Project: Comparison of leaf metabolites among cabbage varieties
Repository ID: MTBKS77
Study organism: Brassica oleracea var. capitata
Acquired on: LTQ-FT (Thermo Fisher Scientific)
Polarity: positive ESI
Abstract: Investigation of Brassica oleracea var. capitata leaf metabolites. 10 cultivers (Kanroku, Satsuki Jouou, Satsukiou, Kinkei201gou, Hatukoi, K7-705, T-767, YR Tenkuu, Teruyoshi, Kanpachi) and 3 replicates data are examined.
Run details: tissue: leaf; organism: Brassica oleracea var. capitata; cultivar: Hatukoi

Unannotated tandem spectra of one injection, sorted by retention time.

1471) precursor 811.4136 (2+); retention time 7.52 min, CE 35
308.231  31; 538.327  18; 666.070  135; 666.876  22; 679.830  272; 680.460  300; 681.374  28; 722.680  118; 723.505  40; 727.966  72; 736.617  999; 737.478  245; 788.219  206; 789.039  40; 792.794  20; 793.497  61; 794.299  28; 801.854  60; 994.323  30; 995.405  20; 1065.537  75; 1066.606  49; 1164.497  140; 1165.547  116; 1166.519  39; 1221.537  50; 1222.661  72; 1223.649  24

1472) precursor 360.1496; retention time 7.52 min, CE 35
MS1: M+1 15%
145.087  26; 163.109  64; 180.069  46; 198.052  85; 258.906  34; 276.096  44; 276.938  17; 288.214  42; 288.947  161; 306.264  33; 306.946  115; 324.132  162; 324.975  999; 342.179  247; 342.932  472

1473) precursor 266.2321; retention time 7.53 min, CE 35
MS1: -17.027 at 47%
103.055  17; 104.126  15; 119.149  16; 133.178  31; 166.100  189; 167.083  27; 174.078  44; 188.153  21; 192.036  19; 194.997  14; 196.240  14; 202.096  475; 202.957  49; 218.202  40; 221.890  13; 223.199  16; 236.146  30; 238.011  999; 239.055  82; 246.078  52; 248.118  226; 249.125  258; 250.175  51; 251.062  210; 257.939  30

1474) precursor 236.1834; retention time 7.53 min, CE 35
127.162  31; 136.050  26; 151.154  80; 152.097  144; 159.045  19; 166.143  999; 172.078  607; 176.082  210; 180.209  447; 188.168  19; 190.027  212; 208.147  159; 218.117  281; 218.918  16

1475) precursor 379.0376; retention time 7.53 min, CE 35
310.001  329; 310.975  999

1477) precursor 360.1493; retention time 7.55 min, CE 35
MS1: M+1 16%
127.074  51; 144.934  38; 163.021  53; 180.023  52; 197.999  35; 246.803  11; 259.119  34; 270.913  15; 275.145  12; 276.783  50; 288.190  23; 288.911  139; 305.754  21; 307.232  24; 315.973  15; 324.771  999; 333.114  15; 339.923  16; 341.011  15; 342.308  249; 342.994  311

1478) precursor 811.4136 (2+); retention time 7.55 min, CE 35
308.161  34; 439.166  32; 456.239  26; 538.283  26; 626.219  25; 666.133  166; 679.793  271; 680.573  508; 722.317  67; 723.063  107; 728.044  58; 736.282  529; 736.968  999; 787.880  116; 788.600  212; 793.272  80; 794.097  57; 801.699  68; 994.505  40; 995.424  48; 1065.471  76; 1066.535  71; 1164.557  185; 1165.581  172; 1166.573  70; 1221.560  74; 1222.668  74; 1223.682  24

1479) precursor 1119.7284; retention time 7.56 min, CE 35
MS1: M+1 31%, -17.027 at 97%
648.451  234; 1078.137  999

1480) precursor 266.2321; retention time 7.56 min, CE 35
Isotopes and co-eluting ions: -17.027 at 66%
96.111  27; 123.095  16; 128.079  26; 130.171  48; 137.929  21; 162.815  22; 166.083  63; 167.158  64; 172.023  21; 174.076  162; 177.155  27; 185.995  23; 194.969  17; 199.181  109; 202.026  669; 202.936  84; 211.148  16; 220.114  33; 223.026  57; 224.012  38; 230.094  47; 236.218  22; 238.027  999; 239.074  40; 248.085  167; 249.084  534; 250.963  353; 257.796  36

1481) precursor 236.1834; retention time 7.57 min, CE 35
88.022  37; 137.922  136; 159.163  305; 172.182  999; 176.053  131; 180.178  324; 189.966  167; 192.069  18; 208.987  65; 218.214  251; 226.816  12

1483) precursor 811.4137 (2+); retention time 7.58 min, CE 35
308.195  27; 665.775  103; 666.495  117; 679.828  322; 680.496  479; 681.504  30; 722.600  184; 723.502  46; 728.107  58; 736.325  664; 737.014  999; 737.948  34; 780.264  36; 788.128  281; 789.010  61; 793.187  118; 794.031  46; 801.792  92; 994.432  55; 995.480  39; 1065.492  87; 1066.445  69; 1164.537  197; 1165.544  133; 1166.588  57; 1221.523  97; 1222.518  71; 1223.662  28

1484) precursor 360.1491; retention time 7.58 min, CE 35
116.118  14; 127.091  66; 145.059  40; 162.949  51; 179.956  67; 180.848  15; 198.054  42; 225.984  12; 270.252  31; 276.175  33; 276.853  81; 287.763  10; 288.909  214; 297.990  17; 306.267  66; 306.901  117; 313.015  14; 314.056  11; 316.124  29; 317.199  13; 323.108  21; 324.353  444; 324.981  999; 341.188  35; 342.304  178; 342.958  696

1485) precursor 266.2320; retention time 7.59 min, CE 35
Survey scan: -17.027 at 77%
104.087  36; 138.085  18; 148.113  10; 151.880  22; 166.167  161; 167.041  57; 170.827  13; 174.094  65; 175.962  56; 179.068  36; 202.053  720; 209.166  12; 218.190  47; 219.214  15; 220.130  17; 221.160  31; 222.960  54; 224.255  21; 225.073  24; 230.230  75; 235.112  24; 237.912  999; 239.086  55; 248.286  209; 249.083  385; 250.137  76; 251.046  185

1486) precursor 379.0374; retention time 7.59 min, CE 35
310.010  329; 310.945  999

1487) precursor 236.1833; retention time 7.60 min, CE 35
152.996  31; 154.053  20; 166.107  152; 172.149  999; 176.164  129; 177.034  27; 177.913  15; 190.161  91; 191.150  73; 192.181  32; 192.979  17; 205.189  31; 207.757  23; 209.186  27; 218.074  479

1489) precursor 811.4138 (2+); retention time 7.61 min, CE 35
308.278  30; 439.223  20; 456.138  25; 666.212  134; 667.069  37; 680.138  485; 680.902  168; 722.758  127; 723.447  33; 727.749  37; 728.492  28; 736.695  999; 737.490  276; 788.250  191; 788.928  71; 793.425  121; 794.337  28; 801.762  51; 994.421  39; 995.495  35; 1065.481  40; 1066.497  81; 1164.486  84; 1165.531  177; 1166.535  82; 1221.544  49; 1222.537  80; 1359.467  24

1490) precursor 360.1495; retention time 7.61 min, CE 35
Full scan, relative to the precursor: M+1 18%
162.953  40; 180.215  41; 181.125  11; 198.062  42; 258.831  37; 276.227  14; 276.973  34; 288.753  109; 289.359  33; 306.775  82; 324.773  999; 342.296  220; 342.970  340

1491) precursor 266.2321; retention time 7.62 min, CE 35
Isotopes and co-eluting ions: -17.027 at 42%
132.050  10; 137.959  13; 144.088  13; 162.091  14; 166.057  56; 167.079  28; 174.001  70; 191.056  14; 194.976  20; 202.141  464; 203.027  26; 219.890  32; 222.168  14; 223.169  37; 231.193  30; 238.009  999; 248.164  107; 249.088  197; 249.983  14; 251.047  187; 252.056  11; 257.000  37

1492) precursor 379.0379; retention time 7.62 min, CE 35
310.013  327; 310.979  999

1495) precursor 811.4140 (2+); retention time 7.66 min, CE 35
308.119  24; 456.205  21; 555.266  16; 666.221  137; 667.070  22; 680.177  535; 680.982  151; 722.881  160; 723.574  23; 727.939  54; 736.701  999; 737.476  328; 788.396  197; 789.447  18; 793.208  44; 793.877  59; 801.816  45; 994.350  38; 995.304  20; 1065.551  45; 1066.562  69; 1067.515  26; 1164.491  126; 1165.554  184; 1166.635  45; 1221.524  43; 1222.561  74; 1223.463  18

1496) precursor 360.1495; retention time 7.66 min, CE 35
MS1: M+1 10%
127.089  81; 163.061  87; 179.983  66; 181.057  28; 198.091  50; 258.961  27; 276.326  43; 288.854  190; 306.275  52; 306.979  88; 322.838  21; 324.219  383; 324.975  999; 342.100  108; 342.878  766

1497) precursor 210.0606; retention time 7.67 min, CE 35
174.946  50; 192.913  999

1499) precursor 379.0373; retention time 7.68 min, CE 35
310.012  287; 310.954  999

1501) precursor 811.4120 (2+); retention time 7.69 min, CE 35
308.164  36; 538.323  32; 666.140  187; 666.953  35; 671.404  27; 680.109  691; 680.999  139; 722.667  200; 723.525  57; 727.885  74; 736.334  765; 736.989  999; 737.915  43; 780.427  27; 788.097  268; 788.922  123; 793.288  114; 794.148  93; 801.658  90; 994.355  45; 995.449  27; 1065.415  90; 1066.412  73; 1164.613  260; 1165.614  162; 1166.596  48; 1221.575  82; 1222.551  73

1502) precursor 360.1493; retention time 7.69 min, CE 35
145.077  46; 163.014  76; 180.107  82; 197.983  53; 258.134  18; 259.003  49; 271.725  20; 288.000  11; 289.052  120; 307.176  30; 323.225  27; 324.803  999; 342.200  47; 342.867  581; 351.666  14

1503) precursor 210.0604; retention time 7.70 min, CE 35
174.979  65; 192.900  999

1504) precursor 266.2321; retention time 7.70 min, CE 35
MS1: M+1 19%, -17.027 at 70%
122.956  13; 133.942  19; 137.988  37; 166.108  121; 166.971  59; 174.030  89; 175.173  54; 202.079  550; 203.092  22; 209.055  11; 211.144  23; 212.221  29; 221.066  19; 221.876  25; 222.839  49; 226.097  16; 230.085  40; 235.801  15; 237.988  999; 238.854  38; 243.840  14; 248.036  269; 249.059  899; 250.235  49; 251.049  210; 256.941  23

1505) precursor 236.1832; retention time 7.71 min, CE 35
149.138  41; 150.123  148; 150.954  217; 158.826  24; 166.099  635; 172.157  999; 176.068  308; 188.066  84; 189.893  198; 205.884  31; 208.235  51; 216.130  31; 217.982  824; 219.083  292; 221.150  263

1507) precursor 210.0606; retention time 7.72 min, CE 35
175.006  53; 192.941  999

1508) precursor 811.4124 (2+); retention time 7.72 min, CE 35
308.275  26; 666.093  129; 667.004  24; 679.814  161; 680.434  418; 722.682  112; 723.488  54; 727.757  28; 728.483  30; 736.682  999; 737.503  273; 787.897  65; 788.559  139; 793.342  106; 794.208  39; 801.820  47; 802.587  22; 994.361  18; 995.423  43; 1065.579  60; 1066.590  56; 1067.506  18; 1164.533  123; 1165.560  152; 1166.573  41; 1221.519  45; 1222.470  53; 1223.629  20

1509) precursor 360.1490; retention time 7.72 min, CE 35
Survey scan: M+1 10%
127.110  38; 145.049  39; 162.911  60; 180.130  66; 198.201  60; 276.233  29; 276.994  56; 288.886  176; 300.896  12; 304.946  15; 322.970  21; 324.314  400; 324.930  999; 329.400  14; 342.654  825

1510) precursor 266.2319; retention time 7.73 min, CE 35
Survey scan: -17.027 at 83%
104.138  34; 136.069  10; 138.181  17; 158.939  10; 166.036  122; 167.146  61; 168.087  29; 174.194  113; 175.161  63; 186.156  33; 193.954  14; 202.137  810; 203.181  27; 219.266  19; 220.226  27; 222.010  13; 223.056  23; 224.977  22; 236.254  38; 237.972  999; 239.089  68; 249.051  845; 250.928  421

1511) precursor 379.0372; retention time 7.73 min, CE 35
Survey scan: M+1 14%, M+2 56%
309.995  310; 310.985  999

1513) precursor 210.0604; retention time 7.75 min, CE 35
174.951  62; 192.924  999

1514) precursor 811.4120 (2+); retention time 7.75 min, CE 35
308.192  20; 538.327  17; 666.105  119; 666.967  23; 680.101  484; 680.979  84; 722.370  68; 723.162  76; 727.682  35; 728.680  19; 736.629  999; 737.489  125; 788.097  182; 788.940  46; 793.215  62; 793.867  34; 794.525  17; 801.746  53; 994.479  47; 995.510  28; 1065.495  53; 1066.568  43; 1164.591  164; 1165.554  99; 1166.584  30; 1221.588  64; 1222.560  52; 1223.599  17

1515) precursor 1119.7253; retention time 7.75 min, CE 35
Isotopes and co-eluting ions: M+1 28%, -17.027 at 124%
1087.852  999; 1092.498  758

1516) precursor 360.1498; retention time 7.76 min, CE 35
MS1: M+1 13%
127.162  64; 162.883  57; 180.090  60; 198.133  30; 239.264  25; 254.310  11; 287.834  16; 289.007  145; 324.048  128; 324.819  999; 342.210  172; 342.966  597; 344.002  10

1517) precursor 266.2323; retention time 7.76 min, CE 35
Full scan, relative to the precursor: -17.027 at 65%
138.079  18; 166.164  104; 174.106  94; 175.026  12; 202.095  593; 203.138  71; 220.127  42; 222.998  12; 224.952  16; 237.973  999; 239.069  82; 248.227  183; 249.046  482; 250.146  40; 251.071  237

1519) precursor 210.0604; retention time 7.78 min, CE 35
175.032  60; 192.900  999

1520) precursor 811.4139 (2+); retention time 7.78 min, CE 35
456.139  34; 538.327  32; 626.301  26; 665.803  67; 666.556  83; 680.068  658; 681.029  117; 722.588  172; 723.496  47; 727.717  64; 728.462  36; 736.305  757; 736.987  999; 737.919  36; 788.104  307; 788.978  75; 793.228  123; 794.026  46; 801.765  76; 994.495  54; 995.429  28; 1065.463  93; 1066.488  91; 1164.514  220; 1165.543  165; 1166.616  46; 1221.588  94; 1222.613  65

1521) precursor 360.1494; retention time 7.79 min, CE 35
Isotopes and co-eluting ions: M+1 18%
126.970  20; 144.881  37; 163.091  82; 180.074  59; 180.944  13; 187.116  25; 198.139  33; 245.303  29; 276.313  52; 277.034  24; 287.129  16; 288.705  130; 289.310  29; 294.141  11; 302.895  34; 306.847  113; 316.263  13; 324.115  141; 324.934  999; 328.845  12; 342.218  302; 342.884  498

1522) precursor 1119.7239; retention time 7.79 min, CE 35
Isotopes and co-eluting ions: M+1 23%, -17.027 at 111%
775.796  999

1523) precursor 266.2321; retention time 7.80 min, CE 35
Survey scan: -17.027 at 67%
104.136  34; 129.968  18; 138.079  30; 147.986  21; 165.939  81; 167.166  78; 174.070  41; 175.148  63; 176.043  15; 178.064  18; 191.174  16; 202.029  656; 203.086  35; 220.954  43; 221.987  17; 223.043  51; 224.119  36; 226.047  17; 234.195  17; 236.168  38; 237.925  999; 239.075  37; 240.229  22; 247.954  151; 248.988  198; 250.105  100; 251.120  267; 252.318  19

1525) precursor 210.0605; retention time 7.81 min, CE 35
174.994  66; 192.949  999

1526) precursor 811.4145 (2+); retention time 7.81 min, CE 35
439.327  27; 538.367  29; 666.214  119; 666.847  52; 671.926  35; 680.170  527; 680.956  122; 713.999  19; 722.854  163; 727.509  25; 728.366  53; 736.733  999; 737.473  379; 780.102  23; 788.439  254; 793.658  175; 794.514  42; 802.217  78; 995.534  21; 1065.628  31; 1066.545  63; 1067.542  18; 1164.605  82; 1165.592  184; 1166.475  58; 1221.800  43; 1222.669  68; 1223.538  26

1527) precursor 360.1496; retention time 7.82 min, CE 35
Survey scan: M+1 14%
145.109  51; 179.906  39; 180.800  18; 198.127  57; 226.105  12; 242.112  13; 245.285  12; 251.044  10; 289.236  16; 291.727  16; 306.126  13; 306.837  44; 312.789  13; 313.845  11; 323.686  97; 324.348  217; 324.991  999; 341.390  46; 342.127  68; 342.835  799

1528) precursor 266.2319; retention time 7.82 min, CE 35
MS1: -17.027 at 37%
119.125  15; 132.119  13; 138.029  36; 165.976  118; 167.207  44; 174.065  91; 177.153  20; 182.210  18; 184.218  41; 195.096  46; 201.956  469; 203.073  25; 205.999  22; 208.209  12; 210.216  33; 220.902  21; 230.145  27; 231.222  14; 238.032  999; 248.013  185; 249.039  599; 250.156  49; 251.057  160

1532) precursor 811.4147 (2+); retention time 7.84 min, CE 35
308.257  32; 555.296  26; 666.123  186; 666.900  37; 671.629  33; 680.065  701; 681.010  101; 722.689  155; 723.533  36; 727.933  93; 736.348  660; 737.000  999; 737.936  32; 788.071  249; 788.856  74; 793.223  102; 794.032  58; 801.690  70; 994.408  44; 995.486  30; 1065.468  100; 1066.519  67; 1164.513  191; 1165.545  178; 1166.550  48; 1221.596  77; 1222.606  71; 1223.709  28

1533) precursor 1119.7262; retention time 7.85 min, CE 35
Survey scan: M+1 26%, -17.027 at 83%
632.583  923; 736.579  220; 1087.043  869; 1091.915  999

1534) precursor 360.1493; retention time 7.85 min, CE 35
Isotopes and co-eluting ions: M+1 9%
117.994  23; 144.812  24; 162.888  59; 180.042  72; 180.816  20; 193.195  23; 198.090  132; 205.163  15; 258.026  12; 258.793  49; 271.903  11; 288.231  17; 288.944  137; 314.253  15; 324.013  88; 324.906  999; 343.077  360

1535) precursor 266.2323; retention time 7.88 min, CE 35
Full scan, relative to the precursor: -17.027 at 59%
126.114  20; 133.076  11; 136.182  12; 149.951  15; 166.119  201; 167.127  56; 174.159  29; 175.148  25; 192.137  35; 202.041  462; 206.089  11; 208.871  25; 209.935  18; 218.137  17; 222.908  16; 224.183  13; 238.058  999; 239.152  58; 241.832  11; 248.051  196; 249.234  108; 250.020  36; 250.993  208; 256.962  12
